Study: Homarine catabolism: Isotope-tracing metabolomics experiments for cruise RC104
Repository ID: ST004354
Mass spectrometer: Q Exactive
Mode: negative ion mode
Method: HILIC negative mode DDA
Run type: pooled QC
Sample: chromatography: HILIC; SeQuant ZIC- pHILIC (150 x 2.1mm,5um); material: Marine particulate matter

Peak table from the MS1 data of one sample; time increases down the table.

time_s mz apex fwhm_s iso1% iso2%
532 133.014 2.3e4 14 - -
532 78.930 2.2e4 17 - -
532 332.883 1.6e4 17 - -
532 141.965 1.5e4 17 - -
532 153.998 1.5e4 11 - -
533 211.912 6.8e4 11 - -
533 212.874 6.4e4 30 - -
533 211.279 6.2e4 23 - -
533 356.875 5.6e4 48 - -
533 358.873 5.2e4 59 - -
533 80.877 4.2e4 16 - -
533 78.881 3.4e4 19 - -
533 80.954 3.2e4 16 - -
533 106.979 1.8e4 13 - -
533 146.096 1.5e4 14 - -
534 80.911 5.4e4 24 - -
534 167.851 5.3e4 52 - -
536 310.674 1.3e4 8 - -
537 212.123 1.7e4 65 - -
537 240.815 1.2e4 8 - -
538 212.094 9.6e4 8 - -
538 80.920 6.0e4 32 - -
538 78.922 4.7e4 27 - -
538 212.238 3.8e4 18 - -
538 175.060 3.3e4 18 - -
538 80.954 2.7e4 18 - -
538 231.934 2.6e4 34 - -
538 94.992 2.2e4 25 - -
538 354.877 2.1e4 46 - -
539 169.849 6.2e4 51 - -
539 233.931 5.5e4 37 - -
539 121.051 5.0e4 15 - -
539 97.039 3.7e4 8 - -
539 177.077 2.7e4 21 - -
539 149.046 2.1e4 29 - -
539 77.968 1.8e4 11 - -
540 134.071 2.5e4 22 - -
540 393.664 2.2e4 21 - -
540 173.082 2.2e4 11 - -
540 122.966 1.7e4 37 - -
542 116.070 8.0e4 25 - -
542 138.906 4.2e4 49 - -
542 208.110 3.2e4 25 - -
542 78.930 1.9e4 20 - -
543 300.684 5.1e4 56 - -
543 216.897 3.4e4 24 - -
543 160.953 1.7e4 12 - -
544 131.035 8.8e4 6 - -
544 171.067 5.6e4 11 - -
544 159.067 4.0e4 8 - -
544 96.055 2.7e4 37 - -
544 198.078 2.4e4 15 - -
544 189.077 2.2e4 10 - -
544 160.051 1.7e4 11 - -
544 135.055 1.6e4 11 - -
545 82.040 9.3e4 8 - -
545 92.024 9.0e4 11 - -
545 120.055 8.3e4 17 - -
545 148.050 7.2e4 8 - -
545 123.055 6.7e4 19 - -
545 65.013 6.7e4 6 - -
545 134.035 6.0e4 16 - -
545 150.066 5.3e4 8 - -
545 124.050 4.6e4 14 - -
545 146.071 2.7e4 12 - -
545 212.025 1.8e4 9 - -
545 211.786 1.4e4 20 - -
545 113.034 1.4e4 14 - -
546 82.028 8.6e4 8 - -
546 91.021 6.1e4 43 - -
546 68.013 5.9e4 6 - -
546 136.050 5.7e4 27 - -
546 151.025 5.6e4 32 - -
546 61.036 5.0e4 12 - -
546 110.035 4.5e4 11 - -
546 111.055 4.3e4 26 - -
546 95.024 4.0e4 6 - -
546 63.999 3.5e4 44 - -
546 96.910 3.2e4 19 - -
546 108.055 3.0e4 5 - -
546 138.066 2.8e4 17 - -
546 125.034 2.6e4 5 - -
546 90.008 2.4e4 10 - -
546 61.014 2.3e4 39 - -
546 156.056 1.8e4 11 - -
546 61.009 1.5e4 7 - -
546 146.035 1.4e4 10 - -
548 87.007 1.6e4 32 - -
548 117.091 1.4e4 21 - -
549 61.004 2.6e4 39 - -
549 133.031 2.5e4 71 - -
549 180.957 2.4e4 39 - -
549 160.948 1.2e4 11 - -
550 146.024 2.5e4 31 - -
550 198.955 1.8e4 14 - -
552 194.899 2.4e4 56 - -
552 360.871 1.9e4 19 - -
553 211.279 5.5e4 19 - -
553 134.981 4.3e4 30 - -
553 196.897 2.7e4 50 - -
553 80.728 2.3e4 15 - -
553 123.633 1.4e4 75 - -
553 78.737 1.4e4 14 - -
554 211.911 4.7e4 18 - -
554 134.959 3.8e4 39 - -
554 80.877 3.1e4 31 - -
554 190.974 2.5e4 38 - -
554 80.902 2.3e4 34 - -
554 78.881 1.9e4 13 - -
554 81.104 1.6e4 14 - -
554 135.035 1.3e4 14 - -
555 165.018 3.5e4 20 - -
555 111.019 2.1e4 44 - -
555 115.039 2.1e4 52 - -
555 236.890 1.8e4 12 - -
555 194.981 1.5e4 18 - -
555 110.043 1.5e4 7 - -
555 155.999 1.5e4 15 - -
556 61.025 3.0e4 38 - -
556 172.976 2.7e4 32 - -
556 228.069 2.5e4 21 - -
556 153.066 2.2e4 15 - -
556 80.954 2.1e4 11 - -
556 212.026 1.7e4 36 - -
556 78.954 1.4e4 11 - -
558 94.912 3.3e4 39 - -
558 162.066 3.0e4 34 - -
558 121.039 2.6e4 11 - -
558 108.055 2.3e4 14 - -
558 161.082 2.2e4 10 - -
558 119.024 1.4e4 14 - -
560 88.039 6.8e4 105 - -
560 133.984 4.5e4 35 - -
560 287.705 2.2e4 7 - -
560 93.016 2.0e4 49 - -
560 345.718 1.6e4 6 - -
561 61.998 3.3e4 38 - -
561 285.707 2.3e4 6 - -
561 146.096 2.2e4 31 - -
561 90.932 1.6e4 28 - -
561 127.050 1.3e4 22 - -
563 252.736 5.1e4 13 - -
563 188.092 1.7e4 18 - -
563 160.953 1.6e4 8 - -
564 250.738 9.5e4 12 - -
564 241.758 4.6e4 11 - -
564 255.735 4.2e4 17 - -
564 212.132 3.0e4 38 - -
564 163.895 2.6e4 22 - -
564 61.020 2.2e4 24 - -
564 80.929 1.6e4 31 - -
564 283.710 1.4e4 5 - -
565 248.741 4.3e4 11 - -
565 260.730 3.9e4 14 - -
565 138.874 3.8e4 10 - -
565 123.901 3.2e4 17 - -
565 151.060 2.9e4 18 - -
565 80.902 1.7e4 17 - -
565 254.734 1.3e4 11 - -
566 259.731 8.8e4 16 - -
566 206.788 8.3e4 5 - -
566 131.035 8.1e4 6 - -
566 96.976 6.4e4 7 - -
566 150.066 5.4e4 18 - -
566 147.066 4.7e4 6 - -
566 243.755 3.6e4 13 - -
566 144.056 3.5e4 12 - -
566 298.687 3.4e4 16 - -
566 208.110 3.1e4 12 - -
566 180.812 2.8e4 12 - -
566 61.026 2.1e4 8 - -
566 177.077 1.5e4 14 - -
567 258.733 4.0e4 11 - -
567 239.760 3.4e4 11 - -
567 261.729 3.2e4 8 - -
567 262.728 2.5e4 13 - -
568 208.786 5.5e4 14 - -
568 136.862 3.3e4 11 - -
568 217.778 1.4e4 14 - -
570 204.791 7.6e4 16 - -
570 228.877 3.7e4 14 - -
570 61.003 1.7e4 28 - -
570 144.920 1.7e4 16 - -
571 215.780 5.3e4 19 - -
571 211.786 3.9e4 27 - -
571 226.879 3.7e4 15 - -
571 182.810 1.8e4 24 - -
571 256.735 1.4e4 11 - -
571 190.942 1.2e4 12 - -
572 213.783 7.3e4 20 - -
572 162.840 3.7e4 18 - -
572 180.812 3.6e4 17 - -
572 245.808 2.0e4 12 - -
572 152.947 2.0e4 40 - -
572 231.934 1.8e4 19 - -
572 228.069 1.5e4 50 - -
573 96.976 7.0e4 31 - -
573 158.844 4.2e4 19 - -
573 214.783 3.2e4 19 - -
573 61.998 2.5e4 16 - -
573 193.815 1.7e4 13 - -
573 212.785 1.7e4 8 - -
574 138.874 6.2e4 8 - -
574 98.023 4.6e4 54 - -
574 149.046 2.6e4 10 - -
574 113.034 1.9e4 28 - -
574 140.045 1.4e4 10 - -
574 202.859 1.4e4 16 - -
574 80.877 1.4e4 8 - -
576 108.019 3.0e4 26 - -
576 111.019 2.1e4 20 - -
576 282.084 1.8e4 16 - -
576 252.739 1.8e4 15 - -
576 164.838 1.4e4 5 - -
576 266.734 1.3e4 9 - -
577 130.040 9.6e4 6 - -
577 118.040 9.2e4 5 - -
577 131.035 8.6e4 8 - -
577 107.043 8.3e4 13 - -
577 133.051 7.7e4 5 - -
577 171.067 7.4e4 8 - -
577 163.062 7.1e4 14 - -
577 157.051 6.6e4 8 - -
577 159.067 6.0e4 12 - -
577 175.062 5.5e4 10 - -
577 147.067 5.5e4 10 - -
577 160.051 3.7e4 9 - -
577 172.062 2.9e4 14 - -
577 146.071 2.9e4 12 - -
577 135.055 2.8e4 7 - -
577 189.077 2.7e4 14 - -
577 164.045 2.4e4 8 - -
577 161.082 2.1e4 14 - -
577 187.062 2.1e4 16 - -
577 138.030 2.0e4 15 - -
577 190.073 1.5e4 10 - -
577 218.777 1.5e4 10 - -
577 212.785 1.5e4 13 - -
577 123.019 1.3e4 11 - -
579 61.115 9.0e4 13 - -
579 199.860 7.8e4 20 - -
579 211.946 3.6e4 16 - -
580 203.855 4.3e4 16 - -
580 216.780 3.2e4 14 - -
580 103.998 3.0e4 52 - -
580 208.789 2.4e4 15 - -
580 118.950 2.0e4 33 - -
580 153.868 1.9e4 35 - -
580 199.170 1.4e4 21 - -
581 136.876 9.6e4 45 - -
581 186.924 2.9e4 26 - -
581 164.838 2.7e4 10 - -
581 152.045 2.1e4 12 - -
581 61.002 1.8e4 23 - -
581 176.904 1.2e4 10 - -
581 161.045 1.2e4 7 - -
582 136.890 4.8e4 60 - -
582 201.801 2.8e4 21 - -
582 154.874 2.7e4 33 - -
582 198.078 2.2e4 21 - -
584 138.874 7.5e4 16 - -
584 220.786 7.4e4 17 - -
584 93.033 4.8e4 39 - -
584 171.830 4.3e4 27 - -
584 206.791 2.3e4 14 - -
584 93.044 1.9e4 22 - -
584 61.036 1.8e4 15 - -
584 118.889 1.8e4 17 - -
584 376.866 1.4e4 11 - -
584 158.870 1.2e4 26 - -
585 61.017 9.7e4 13 - -
585 175.839 5.7e4 16 - -
585 216.791 4.8e4 17 - -
585 96.921 3.6e4 13 - -
585 74.961 3.5e4 30 - -
585 116.892 2.4e4 11 - -
585 61.013 1.9e4 31 - -
585 132.065 1.8e4 6 - -
585 166.833 1.5e4 13 - -
585 136.862 8.0e4 68 - -
585 211.279 3.5e4 17 - -
585 216.098 2.9e4 43 - -
585 222.784 2.5e4 22 - -
585 174.828 1.9e4 11 - -
587 141.000 6.2e4 25 - -
587 162.841 4.6e4 9 - -
587 156.872 3.5e4 25 - -
588 93.959 4.7e4 23 - -
588 157.862 1.3e4 23 - -
590 61.036 4.0e4 30 - -
590 226.808 3.1e4 28 - -
590 212.018 2.4e4 63 - -
590 138.859 1.9e4 48 - -
591 312.908 5.4e4 28 - -
591 171.831 4.9e4 20 - -
591 114.894 3.6e4 25 - -
591 76.958 2.2e4 31 - -
591 332.916 1.9e4 48 - -
592 61.017 6.5e4 11 - -
592 253.092 2.7e4 18 - -
592 173.828 2.1e4 28 - -
592 215.082 1.5e4 23 - -
592 161.841 1.5e4 28 - -
592 239.140 1.2e4 15 - -
593 98.973 4.2e4 18 - -
593 96.985 1.3e4 10 - -
594 140.871 3.3e4 43 - -
594 166.834 2.2e4 31 - -
594 186.850 1.5e4 19 - -
594 270.759 1.4e4 14 - -
596 212.947 8.7e4 27 - -
596 131.035 7.7e4 5 - -
596 138.874 7.6e4 20 - -
596 134.035 7.5e4 6 - -
596 208.934 6.9e4 44 - -
596 96.921 5.8e4 13 - -
596 110.035 5.1e4 11 - -
596 93.008 3.7e4 6 - -
596 146.071 3.4e4 7 - -
596 108.901 3.4e4 16 - -
596 291.066 2.9e4 11 - -
596 141.066 2.3e4 8 - -
596 133.040 2.2e4 5 - -
596 96.953 2.2e4 17 - -
596 198.078 2.0e4 7 - -
596 187.062 1.5e4 5 - -
596 61.004 1.5e4 18 - -
596 190.816 1.4e4 26 - -
596 153.998 1.3e4 24 - -
597 92.024 9.7e4 8 - -
597 120.055 7.3e4 25 - -
597 148.050 6.9e4 26 - -
597 130.040 6.3e4 7 - -
597 136.050 5.9e4 10 - -
597 133.051 5.5e4 7 - -
597 122.035 5.0e4 10 - -
597 107.024 4.5e4 7 - -
597 157.051 4.3e4 9 - -
597 248.924 4.1e4 27 - -
597 186.078 3.8e4 11 - -
597 214.945 3.4e4 32 - -
597 121.039 3.0e4 6 - -
597 125.034 2.9e4 25 - -
597 111.055 2.6e4 10 - -
597 116.024 2.2e4 4 - -
597 177.077 2.2e4 10 - -
597 152.045 2.1e4 10 - -
597 90.008 2.1e4 6 - -
597 184.062 1.5e4 9 - -
597 119.024 1.4e4 6 - -
597 228.806 1.4e4 15 - -
597 97.215 1.3e4 18 - -
597 180.859 1.3e4 25 - -
597 133.059 1.2e4 7 - -
597 168.831 1.2e4 15 - -
598 289.069 4.4e4 19 - -
598 258.921 2.8e4 30 - -
598 311.912 1.5e4 12 - -
598 166.835 1.3e4 10 - -
598 171.138 1.2e4 47 - -
599 330.919 4.0e4 21 31 -
599 250.921 3.7e4 23 - -
599 222.814 2.0e4 28 - -
599 210.941 1.9e4 19 - -
599 61.026 1.8e4 141 - -
599 187.883 1.3e4 17 - -
599 146.096 1.2e4 24 - -
600 61.115 8.0e4 9 - -
600 107.036 6.6e4 7 - -
600 116.003 3.1e4 11 - -
600 116.892 2.7e4 6 - -
600 217.029 2.3e4 25 - -
602 164.838 6.4e4 52 - -
602 156.997 4.7e4 45 - -
602 224.811 3.6e4 26 - -
602 172.831 1.9e4 32 - -
602 189.880 1.7e4 20 - -
602 132.065 1.7e4 18 - -
602 157.005 1.3e4 26 - -
602 283.631 1.3e4 21 - -
602 276.931 1.2e4 12 - -
603 187.097 2.9e4 46 - -
603 196.064 2.1e4 31 - -
604 96.008 2.0e4 52 - -
605 215.032 5.9e4 20 - -
605 180.066 2.6e4 29 - -
605 188.847 2.2e4 23 - -
607 252.941 3.1e4 42 - -
607 210.931 3.0e4 29 - -
607 286.912 2.3e4 36 - -
607 144.056 2.2e4 28 - -
607 314.905 2.2e4 31 - -
607 161.082 2.0e4 15 - -
608 197.957 1.8e4 20 - -
608 96.985 1.4e4 26 - -
609 61.036 2.9e4 12 - -
609 183.951 2.3e4 28 - -
609 71.012 1.5e4 52 - -
610 246.057 7.4e4 64 - -
610 198.954 5.0e4 56 - -
